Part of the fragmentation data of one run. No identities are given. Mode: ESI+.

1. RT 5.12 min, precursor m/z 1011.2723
  (169.133,32)
  (183.148,36)
  (198.122,37)
  (211.143,37)
  (212.138,21)
  (226.119,100)
  (228.135,29)
  (323.172,31)
  (354.173,24)
  (436.255,30)
  (453.244,23)
  (507.223,24)
  (598.301,27)
  (624.383,28)

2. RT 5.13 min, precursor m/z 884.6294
  (120.079,14)
  (181.098,18)
  (183.149,49)
  (211.142,27)
  (217.132,23)
  (226.118,100)
  (227.120,30)
  (233.128,18)
  (312.158,14)
  (323.174,19)
  (339.208,17)
  (452.287,14)
  (578.286,14)
  (668.314,15)

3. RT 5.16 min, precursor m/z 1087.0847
  (183.152,31)
  (198.120,20)
  (211.143,35)
  (226.117,100)
  (227.120,24)
  (340.162,22)
  (342.180,25)
  (354.175,40)
  (426.232,18)
  (436.257,25)
  (453.244,26)
  (470.243,23)
  (624.368,24)
  (697.385,23)

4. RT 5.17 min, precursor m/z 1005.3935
  (101.069,12)
  (169.096,13)
  (183.148,19)
  (211.141,22)
  (226.117,100)
  (242.150,15)
  (268.164,17)
  (323.168,15)
  (342.180,14)
  (354.170,13)
  (367.233,11)
  (453.250,14)
  (511.283,12)
  (533.306,15)

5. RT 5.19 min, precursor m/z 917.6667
  (110.070,24)
  (115.090,15)
  (183.150,39)
  (198.123,14)
  (211.151,29)
  (226.118,100)
  (323.170,25)
  (354.175,18)
  (436.257,18)
  (453.243,18)
  (507.225,25)
  (511.284,21)
  (624.373,22)
  (753.438,17)

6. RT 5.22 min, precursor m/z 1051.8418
  (115.084,24)
  (183.150,66)
  (197.127,35)
  (198.125,25)
  (211.145,56)
  (226.121,100)
  (323.172,32)
  (354.173,26)
  (436.254,47)
  (453.245,46)
  (507.225,30)
  (511.289,30)
  (598.306,24)
  (624.372,32)

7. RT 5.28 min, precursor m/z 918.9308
  (110.074,20)
  (183.151,40)
  (184.156,20)
  (198.122,17)
  (211.144,37)
  (226.117,100)
  (245.129,19)
  (286.137,18)
  (323.171,26)
  (327.171,17)
  (436.253,28)
  (453.244,23)
  (533.306,19)
  (624.364,16)

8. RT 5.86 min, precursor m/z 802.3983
  (152.070,5)
  (184.073,3)
  (220.039,22)
  (221.037,2)
  (250.046,6)
  (268.056,6)
  (337.275,100)
  (338.276,13)
  (339.278,3)
  (430.109,3)
  (466.127,5)
  (556.302,9)
  (557.303,5)
  (586.319,3)

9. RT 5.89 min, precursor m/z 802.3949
  (142.027,4)
  (184.077,3)
  (220.036,35)
  (221.037,4)
  (250.045,4)
  (268.062,5)
  (337.273,100)
  (338.275,28)
  (339.280,3)
  (430.110,4)
  (466.133,4)
  (556.306,11)
  (604.323,5)
  (802.393,4)

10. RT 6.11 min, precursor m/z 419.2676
  (201.004,2)
  (210.973,3)
  (211.096,8)
  (217.121,2)
  (229.111,14)
  (247.122,46)
  (248.120,9)
  (265.132,100)
  (266.133,8)
  (268.143,3)
  (283.145,16)
  (284.145,5)
  (359.076,3)
  (401.263,3)

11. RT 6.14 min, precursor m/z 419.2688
  (211.105,15)
  (212.106,8)
  (229.032,7)
  (229.110,37)
  (230.118,8)
  (247.121,54)
  (248.126,8)
  (265.132,100)
  (266.134,10)
  (283.147,17)
  (330.253,8)
  (365.111,9)
  (377.078,9)
  (416.881,7)

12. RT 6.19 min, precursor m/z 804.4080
  (106.070,4)
  (140.094,3)
  (220.038,29)
  (221.039,3)
  (250.045,3)
  (337.271,8)
  (339.289,100)
  (340.295,18)
  (341.301,6)
  (430.105,6)
  (466.135,6)
  (558.317,7)
  (559.319,3)
  (603.145,4)

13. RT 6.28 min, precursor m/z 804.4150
  (152.069,9)
  (170.080,6)
  (184.070,5)
  (220.036,8)
  (294.076,9)
  (339.289,100)
  (340.295,25)
  (540.309,12)
  (558.317,85)
  (559.325,30)
  (588.323,9)
  (589.343,7)
  (606.343,11)
  (768.387,7)

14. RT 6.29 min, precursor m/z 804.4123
  (122.060,10)
  (152.072,14)
  (188.091,16)
  (220.035,13)
  (294.080,10)
  (339.288,100)
  (340.292,30)
  (341.299,9)
  (540.305,25)
  (541.308,13)
  (558.318,79)
  (559.320,29)
  (588.328,14)
  (606.339,13)

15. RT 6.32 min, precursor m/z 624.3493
  (136.076,3)
  (154.085,4)
  (234.051,4)
  (337.270,13)
  (338.277,4)
  (393.968,3)
  (475.997,3)
  (477.986,5)
  (540.003,11)
  (541.007,3)
  (552.317,3)
  (558.023,4)
  (570.324,4)
  (622.030,100)

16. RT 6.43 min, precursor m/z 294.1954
  (95.087,5)
  (116.984,6)
  (131.001,20)
  (149.013,23)
  (167.023,29)
  (223.050,10)
  (224.051,6)
  (239.133,28)
  (240.134,9)
  (257.144,18)
  (257.211,7)
  (258.149,6)
  (275.153,100)
  (276.159,19)

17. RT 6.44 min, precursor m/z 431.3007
  (112.026,14)
  (131.001,24)
  (149.012,33)
  (167.022,42)
  (203.111,53)
  (223.050,100)
  (239.130,13)
  (257.140,21)
  (275.152,75)
  (293.165,40)
  (294.193,31)
  (331.180,71)
  (332.183,14)
  (349.190,82)

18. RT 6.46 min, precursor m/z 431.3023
  (112.028,32)
  (131.001,49)
  (149.012,67)
  (167.022,76)
  (203.112,59)
  (223.049,97)
  (239.133,26)
  (257.144,37)
  (257.212,16)
  (275.153,100)
  (293.163,52)
  (294.195,34)
  (331.180,65)
  (349.191,88)

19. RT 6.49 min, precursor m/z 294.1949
  (95.085,10)
  (131.000,31)
  (132.014,6)
  (149.013,28)
  (167.022,53)
  (170.915,6)
  (185.037,6)
  (219.059,8)
  (223.050,34)
  (239.131,30)
  (257.146,35)
  (258.144,6)
  (275.154,100)
  (276.156,14)

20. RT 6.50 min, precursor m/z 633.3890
  (239.132,17)
  (257.142,36)
  (258.142,12)
  (275.154,100)
  (276.150,14)
  (293.166,49)
  (313.172,16)
  (331.179,44)
  (332.179,15)
  (349.190,22)
  (359.176,37)
  (360.182,16)
  (377.186,35)
  (513.344,9)

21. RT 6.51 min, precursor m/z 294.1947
  (82.980,10)
  (103.025,9)
  (109.105,15)
  (112.027,13)
  (131.000,40)
  (149.012,33)
  (167.024,48)
  (169.028,11)
  (190.963,9)
  (223.052,15)
  (239.132,28)
  (240.134,9)
  (257.147,20)
  (275.154,100)

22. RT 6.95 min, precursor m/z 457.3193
  (239.132,15)
  (240.143,2)
  (257.142,21)
  (258.147,3)
  (275.153,100)
  (276.157,9)
  (277.152,3)
  (277.184,2)
  (293.163,42)
  (294.171,3)
  (311.175,6)
  (353.202,5)

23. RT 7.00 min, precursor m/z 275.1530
  (145.016,3)
  (159.066,4)
  (165.039,3)
  (168.135,3)
  (193.103,3)
  (210.943,3)
  (221.066,3)
  (223.151,3)
  (239.134,27)
  (240.140,6)
  (257.143,26)
  (258.145,10)
  (259.082,3)
  (275.153,100)

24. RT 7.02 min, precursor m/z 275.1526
  (84.972,5)
  (92.901,4)
  (102.063,3)
  (152.143,4)
  (161.097,4)
  (201.050,5)
  (212.143,4)
  (228.058,5)
  (239.130,24)
  (242.074,3)
  (257.139,16)
  (257.173,4)
  (258.137,13)
  (275.152,100)

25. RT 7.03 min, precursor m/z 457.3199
  (160.897,5)
  (217.010,5)
  (235.113,5)
  (239.130,19)
  (257.143,27)
  (258.148,10)
  (275.154,100)
  (276.159,15)
  (277.182,17)
  (293.161,61)
  (294.162,12)
  (317.188,6)
  (349.232,5)
  (353.209,8)

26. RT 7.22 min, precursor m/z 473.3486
  (131.003,35)
  (149.012,27)
  (167.022,28)
  (217.127,49)
  (223.049,70)
  (267.163,14)
  (285.176,23)
  (285.246,15)
  (303.184,100)
  (304.187,19)
  (321.193,20)
  (322.227,44)
  (359.211,43)
  (377.221,44)

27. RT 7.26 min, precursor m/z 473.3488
  (131.001,23)
  (149.011,33)
  (167.022,44)
  (217.128,77)
  (223.051,100)
  (267.162,30)
  (285.177,39)
  (285.240,30)
  (303.185,90)
  (304.187,25)
  (321.194,18)
  (322.228,42)
  (359.211,40)
  (377.220,59)

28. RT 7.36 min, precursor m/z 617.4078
  (111.037,4)
  (140.066,4)
  (304.180,4)
  (314.221,4)
  (315.164,100)
  (316.166,26)
  (318.158,4)
  (330.876,4)
  (333.171,38)
  (337.104,7)
  (356.223,5)
  (373.223,4)
  (398.825,4)
  (489.699,4)

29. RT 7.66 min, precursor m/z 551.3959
  (131.004,17)
  (149.012,14)
  (167.023,32)
  (197.119,39)
  (206.126,13)
  (263.235,11)
  (319.194,42)
  (337.206,100)
  (338.208,30)
  (355.217,19)
  (374.257,81)
  (374.759,27)
  (375.263,11)
  (393.236,11)

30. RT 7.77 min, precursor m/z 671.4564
  (317.178,67)
  (318.183,22)
  (319.196,32)
  (323.197,4)
  (335.190,100)
  (336.192,19)
  (337.203,63)
  (338.208,10)
  (355.218,15)
  (370.215,5)
  (393.235,9)
  (650.368,4)
  (668.414,6)
  (671.449,4)

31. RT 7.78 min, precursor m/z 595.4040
  (263.139,2)
  (317.180,65)
  (317.256,3)
  (318.183,13)
  (335.138,2)
  (335.191,100)
  (336.193,21)
  (337.197,4)
  (353.202,3)

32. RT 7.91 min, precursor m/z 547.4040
  (291.109,2)
  (293.180,28)
  (294.185,4)
  (311.189,79)
  (312.193,13)
  (313.193,5)
  (325.103,2)
  (329.201,100)
  (330.204,10)
  (331.205,7)
  (331.235,4)
  (367.216,3)
  (385.039,2)
  (545.365,2)

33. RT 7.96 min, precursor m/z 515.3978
  (112.029,35)
  (131.000,27)
  (149.012,28)
  (167.024,22)
  (223.048,89)
  (231.145,50)
  (295.200,21)
  (313.207,45)
  (331.217,100)
  (332.218,25)
  (349.228,16)
  (350.256,85)
  (387.246,41)
  (405.256,41)

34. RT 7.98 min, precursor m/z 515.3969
  (167.021,19)
  (223.050,85)
  (231.144,39)
  (240.148,17)
  (295.196,38)
  (313.207,33)
  (313.275,16)
  (331.216,100)
  (332.220,19)
  (349.227,15)
  (350.258,51)
  (350.755,39)
  (387.243,77)
  (405.252,35)

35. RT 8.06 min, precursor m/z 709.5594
  (337.168,2)
  (353.267,62)
  (354.271,13)
  (377.269,3)
  (379.283,100)
  (380.285,17)
  (381.289,3)

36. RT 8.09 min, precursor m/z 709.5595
  (353.267,44)
  (354.271,8)
  (379.283,100)
  (380.287,21)
  (381.290,3)

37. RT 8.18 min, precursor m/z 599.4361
  (319.197,17)
  (320.198,6)
  (337.206,100)
  (338.208,19)
  (339.232,3)
  (355.217,13)
  (356.221,4)

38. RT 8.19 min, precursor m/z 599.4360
  (234.888,3)
  (303.230,2)
  (319.197,27)
  (320.195,5)
  (321.215,4)
  (337.205,100)
  (338.210,18)
  (338.255,3)
  (355.216,20)

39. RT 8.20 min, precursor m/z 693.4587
  (174.989,16)
  (189.009,34)
  (191.007,21)
  (225.045,32)
  (239.057,16)
  (335.157,27)
  (337.104,25)
  (337.169,100)
  (338.173,40)
  (339.162,29)
  (355.198,26)
  (411.221,14)
  (413.214,16)
  (506.366,14)

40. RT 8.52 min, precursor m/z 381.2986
  (130.999,20)
  (140.987,25)
  (149.012,23)
  (153.022,26)
  (167.036,20)
  (170.995,52)
  (174.991,62)
  (181.053,20)
  (185.011,51)
  (187.006,30)
  (189.006,100)
  (195.066,21)
  (199.025,35)
  (203.022,46)

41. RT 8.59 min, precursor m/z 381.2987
  (131.000,35)
  (132.996,36)
  (149.011,39)
  (157.017,32)
  (161.011,37)
  (170.996,37)
  (174.990,100)
  (176.985,33)
  (185.010,89)
  (189.005,86)
  (191.001,35)
  (199.028,40)
  (203.020,63)
  (381.295,31)

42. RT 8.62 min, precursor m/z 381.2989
  (131.000,52)
  (149.011,33)
  (151.005,32)
  (153.021,34)
  (167.036,35)
  (170.994,66)
  (171.033,35)
  (174.991,99)
  (181.051,34)
  (185.013,73)
  (189.007,100)
  (199.026,50)
  (205.015,33)
  (381.296,32)

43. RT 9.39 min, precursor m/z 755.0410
  (184.074,100)
  (185.079,16)
  (361.274,13)
  (363.308,11)
  (367.320,13)
  (367.341,11)
  (389.258,9)
  (447.294,13)
  (448.294,9)
  (563.374,20)
  (564.403,9)
  (617.508,9)
  (618.527,9)
  (679.459,12)

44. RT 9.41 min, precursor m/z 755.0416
  (117.092,11)
  (175.132,21)
  (184.074,100)
  (185.080,7)
  (233.176,8)
  (389.254,7)
  (392.294,6)
  (447.296,15)
  (505.334,11)
  (563.371,8)
  (617.558,6)
  (621.427,9)
  (679.463,9)
  (738.500,7)

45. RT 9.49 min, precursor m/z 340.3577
  (88.081,9)
  (95.071,5)
  (128.108,5)
  (145.050,5)
  (176.081,6)
  (184.085,4)
  (190.098,4)
  (209.193,4)
  (212.156,5)
  (249.115,5)
  (284.300,7)
  (294.084,5)
  (338.344,11)
  (340.360,100)

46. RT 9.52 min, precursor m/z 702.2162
  (167.056,14)
  (184.072,48)
  (223.065,53)
  (225.042,28)
  (281.052,17)
  (285.011,28)
  (299.065,57)
  (355.070,100)
  (356.070,32)
  (357.067,24)
  (359.028,56)
  (360.028,18)
  (371.101,28)
  (429.089,24)

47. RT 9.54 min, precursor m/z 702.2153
  (167.057,21)
  (184.074,41)
  (223.065,32)
  (225.043,30)
  (285.011,15)
  (299.063,57)
  (355.070,100)
  (356.073,39)
  (359.028,59)
  (360.029,22)
  (371.103,23)
  (373.082,21)
  (429.093,26)
  (430.092,16)

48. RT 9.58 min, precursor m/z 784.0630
  (117.093,6)
  (125.002,3)
  (146.981,3)
  (175.133,4)
  (184.074,100)
  (185.078,6)
  (389.254,3)
  (447.296,3)
  (505.336,4)
  (563.383,3)
  (601.518,3)
  (738.510,2)

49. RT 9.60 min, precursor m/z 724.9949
  (81.073,37)
  (115.076,63)
  (200.121,36)
  (255.156,35)
  (261.170,35)
  (337.277,100)
  (361.280,82)
  (417.247,36)
  (473.202,36)
  (475.298,52)
  (545.367,39)
  (591.377,82)
  (649.413,34)
  (725.004,37)

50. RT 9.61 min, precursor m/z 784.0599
  (125.000,4)
  (175.130,2)
  (184.073,100)
  (331.206,3)
  (447.292,4)
  (503.318,3)
  (505.350,5)
  (506.336,4)
  (563.374,7)
  (603.527,5)
  (617.507,4)
  (621.418,10)
  (679.464,4)
  (737.498,3)

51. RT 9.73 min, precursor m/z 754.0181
  (87.043,28)
  (175.134,82)
  (178.140,25)
  (203.129,34)
  (233.171,36)
  (361.275,62)
  (392.289,39)
  (417.244,100)
  (476.291,28)
  (495.422,25)
  (533.335,37)
  (591.373,47)
  (649.405,45)
  (707.456,45)

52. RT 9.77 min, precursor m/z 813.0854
  (157.125,14)
  (175.134,11)
  (176.140,12)
  (184.072,100)
  (233.176,30)
  (314.208,10)
  (371.237,12)
  (389.248,41)
  (447.297,19)
  (503.319,15)
  (505.335,11)
  (563.379,11)
  (564.388,14)
  (621.420,14)

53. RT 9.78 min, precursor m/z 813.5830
  (115.075,11)
  (117.089,14)
  (124.997,12)
  (175.133,15)
  (184.076,100)
  (185.076,24)
  (331.207,12)
  (389.247,25)
  (390.257,11)
  (447.303,16)
  (505.334,25)
  (563.388,19)
  (679.469,19)
  (737.510,17)

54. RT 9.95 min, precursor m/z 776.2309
  (167.055,15)
  (223.064,40)
  (281.050,14)
  (285.012,21)
  (299.063,60)
  (355.071,100)
  (356.070,35)
  (357.071,14)
  (359.031,40)
  (360.029,16)
  (371.104,22)
  (373.085,14)
  (429.093,26)
  (430.095,14)

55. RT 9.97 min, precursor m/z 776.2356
  (167.053,19)
  (223.064,36)
  (224.063,17)
  (281.050,14)
  (285.008,37)
  (299.061,69)
  (341.014,15)
  (355.070,100)
  (356.072,40)
  (357.070,19)
  (359.030,60)
  (360.034,14)
  (371.101,25)
  (429.090,24)

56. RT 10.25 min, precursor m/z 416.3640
  (107.047,6)
  (123.082,9)
  (133.932,4)
  (137.056,4)
  (150.069,26)
  (151.075,100)
  (152.081,24)
  (163.079,4)
  (164.081,5)
  (177.092,16)
  (191.107,37)
  (192.109,13)
  (205.121,4)
  (416.364,30)

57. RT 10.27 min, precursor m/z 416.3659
  (123.080,5)
  (135.080,6)
  (149.094,3)
  (150.068,21)
  (151.076,100)
  (152.080,10)
  (163.078,3)
  (164.084,4)
  (165.089,4)
  (177.090,8)
  (191.109,25)
  (192.111,3)
  (205.125,5)
  (416.365,31)

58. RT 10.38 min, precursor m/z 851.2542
  (167.057,16)
  (223.062,22)
  (267.005,10)
  (281.051,12)
  (285.012,16)
  (299.063,41)
  (355.072,100)
  (356.072,38)
  (357.070,14)
  (359.028,30)
  (371.097,33)
  (373.096,12)
  (429.094,21)
  (445.115,13)

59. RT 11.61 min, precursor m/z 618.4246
  (133.083,40)
  (137.011,48)
  (165.088,38)
  (175.103,41)
  (247.203,85)
  (252.936,38)
  (268.148,41)
  (290.942,36)
  (291.229,43)
  (313.281,39)
  (335.257,40)
  (477.997,37)
  (540.010,100)
  (568.843,38)

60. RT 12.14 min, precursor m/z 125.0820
  (83.064,54)
  (83.079,34)
  (84.063,44)
  (106.063,32)
  (107.063,52)
  (109.063,35)
  (110.085,74)
  (123.091,86)
  (125.081,100)

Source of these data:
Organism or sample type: Homo sapiens
Acquired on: maXis
Sample: material: breast milk; clinical group: healthy; method: positive ESI, C18 RP-UPLC, maXis Impact, 5 uL injection; extract: methanol-water (4:1)
